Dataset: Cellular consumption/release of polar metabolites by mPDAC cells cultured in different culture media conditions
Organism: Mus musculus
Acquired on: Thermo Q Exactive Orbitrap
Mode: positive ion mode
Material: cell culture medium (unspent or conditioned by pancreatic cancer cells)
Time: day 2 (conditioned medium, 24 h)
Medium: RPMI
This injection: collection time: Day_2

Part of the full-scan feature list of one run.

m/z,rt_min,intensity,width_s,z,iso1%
171.106,8.87,4.6e4,22,-,-
231.146,8.89,4.9e5,12,1,10
283.141,8.89,1.9e5,13,-,-
263.135,8.89,1.1e5,12,-,-
247.129,8.89,8.8e4,12,-,-
174.097,8.89,8.0e4,16,-,-
154.117,8.89,5.0e4,13,-,-
212.114,8.91,1.2e5,10,-,-
204.087,8.91,9.1e4,12,-,-
292.153,8.91,4.7e4,8,-,-
159.526,8.91,4.7e4,10,-,-
201.113,8.93,4.6e4,8,-,-
357.135,8.95,1.5e5,12,-,-
253.079,8.95,1.3e5,12,-,-
284.145,8.95,5.0e4,12,-,-
301.151,8.97,1.1e5,14,-,-
147.077,8.97,8.3e4,25,-,-
337.135,8.97,6.5e4,10,-,-
173.104,8.97,4.9e4,37,-,-
239.150,8.97,4.3e4,19,-,-
320.167,8.99,5.6e5,13,-,-
309.130,8.99,5.4e5,13,1,14
205.069,8.99,1.2e5,13,-,-
319.164,8.99,5.1e4,8,-,-
718.984,8.99,4.9e4,6,-,-
583.175,8.99,4.5e4,13,-,-
716.026,9.01,2.2e5,17,-,-
687.203,9.01,2.0e5,14,-,-
376.898,9.01,9.7e4,10,-,-
722.979,9.01,8.9e4,7,-,-
720.982,9.01,8.5e4,6,-,-
724.975,9.01,8.1e4,7,-,-
212.081,9.01,4.7e4,10,-,-
378.895,9.01,4.3e4,10,-,-
720.020,9.03,2.2e5,17,-,-
722.017,9.03,1.3e5,17,-,-
246.098,9.03,1.2e5,19,-,-
724.014,9.03,5.8e4,14,-,-
264.109,9.05,5.6e5,20,-,-
318.939,9.05,4.7e4,13,-,-
